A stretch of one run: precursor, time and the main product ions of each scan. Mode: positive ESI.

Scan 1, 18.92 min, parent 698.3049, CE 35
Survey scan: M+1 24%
mz:255.2505 ab:0.161
mz:379.1253 ab:0.950
mz:520.3636 ab:0.258
mz:680.8647 ab:1.000

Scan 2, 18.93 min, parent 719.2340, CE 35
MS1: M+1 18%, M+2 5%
mz:378.9292 ab:0.179
mz:396.0178 ab:0.313
mz:530.6354 ab:0.283
mz:537.3679 ab:0.434
mz:557.1181 ab:1.000
mz:585.1398 ab:0.583
mz:701.2657 ab:0.403

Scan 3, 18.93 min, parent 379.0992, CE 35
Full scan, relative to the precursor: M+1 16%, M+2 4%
mz:181.0514 ab:0.207
mz:190.9935 ab:0.065
mz:196.2517 ab:0.045
mz:234.9826 ab:0.066
mz:247.1503 ab:1.000
mz:250.0825 ab:0.042
mz:273.1589 ab:0.091
mz:283.2185 ab:0.071
mz:289.0118 ab:0.105
mz:305.2539 ab:0.173
mz:317.2731 ab:0.042
mz:332.0342 ab:0.078
mz:333.3069 ab:0.130
mz:334.9852 ab:0.107
mz:343.0679 ab:0.124
mz:351.2848 ab:0.055
mz:360.1523 ab:0.226
mz:361.1607 ab:0.481

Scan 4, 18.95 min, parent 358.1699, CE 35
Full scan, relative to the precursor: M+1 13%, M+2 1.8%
mz:115.0134 ab:0.089
mz:208.8442 ab:0.135
mz:258.7399 ab:0.411
mz:294.3361 ab:0.161
mz:294.9625 ab:1.000
mz:339.3745 ab:0.036
mz:340.6733 ab:0.542

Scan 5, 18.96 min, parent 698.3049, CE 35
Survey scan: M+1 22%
mz:358.8544 ab:0.328
mz:392.5799 ab:1.000
mz:517.3046 ab:0.196
mz:680.4116 ab:0.347

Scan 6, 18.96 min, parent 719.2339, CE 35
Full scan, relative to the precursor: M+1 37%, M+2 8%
mz:256.1260 ab:0.381
mz:396.1370 ab:0.290
mz:515.9884 ab:0.309
mz:556.9334 ab:1.000
mz:589.4569 ab:0.472
mz:659.5281 ab:0.818
mz:671.3647 ab:0.436

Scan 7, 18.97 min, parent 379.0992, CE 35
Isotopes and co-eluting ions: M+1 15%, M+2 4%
mz:130.0511 ab:0.083
mz:136.1236 ab:0.081
mz:180.9778 ab:0.145
mz:237.0292 ab:0.234
mz:238.1610 ab:0.077
mz:247.1034 ab:1.000
mz:264.1822 ab:0.076
mz:264.9570 ab:0.105
mz:274.2913 ab:0.093
mz:304.9984 ab:0.093
mz:319.0427 ab:0.086
mz:331.3520 ab:0.159
mz:332.3223 ab:0.179
mz:333.0962 ab:0.434
mz:335.1757 ab:0.201
mz:342.9724 ab:0.304
mz:361.2396 ab:0.698
mz:369.3320 ab:0.113

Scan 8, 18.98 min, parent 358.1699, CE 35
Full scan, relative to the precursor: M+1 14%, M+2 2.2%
mz:114.9203 ab:0.087
mz:178.8939 ab:0.045
mz:208.8635 ab:0.141
mz:225.9414 ab:0.038
mz:257.9214 ab:0.051
mz:258.7663 ab:0.427
mz:295.0886 ab:1.000
mz:340.1668 ab:0.134
mz:340.8167 ab:0.441

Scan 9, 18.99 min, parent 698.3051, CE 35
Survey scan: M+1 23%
mz:474.0202 ab:0.469
mz:490.3839 ab:0.465
mz:565.9492 ab:0.788
mz:569.1266 ab:1.000

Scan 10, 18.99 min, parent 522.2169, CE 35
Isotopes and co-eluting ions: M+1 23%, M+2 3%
mz:165.0978 ab:0.156
mz:182.0198 ab:1.000

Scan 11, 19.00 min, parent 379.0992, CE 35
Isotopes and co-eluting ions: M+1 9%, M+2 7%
mz:151.1290 ab:0.069
mz:152.8869 ab:0.055
mz:195.2415 ab:0.035
mz:205.0240 ab:0.076
mz:247.0314 ab:1.000
mz:248.9114 ab:0.076
mz:266.9322 ab:0.077
mz:276.9738 ab:0.107
mz:280.8401 ab:0.079
mz:296.0883 ab:0.059
mz:301.2594 ab:0.123
mz:305.3194 ab:0.162
mz:307.2019 ab:0.084
mz:317.2989 ab:0.124
mz:318.0672 ab:0.050
mz:319.1623 ab:0.169
mz:360.8880 ab:0.560
mz:363.2904 ab:0.190

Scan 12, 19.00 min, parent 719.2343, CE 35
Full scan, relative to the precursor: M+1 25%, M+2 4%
mz:379.1865 ab:1.000
mz:465.4155 ab:0.832
mz:498.4128 ab:0.569
mz:501.3759 ab:0.851
mz:621.9041 ab:0.667
mz:629.4057 ab:0.406

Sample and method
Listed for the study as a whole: Petroselinum crispum, blank sample
Mass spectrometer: LTQ-FT (Thermo Fisher Scientific)
Sample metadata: tissue: root; cultivar: Paramount; treatment: cultivation shelf grown, 34S labeled; organism: Petroselinum crispum
Dataset: LC-MS analysis of parsley
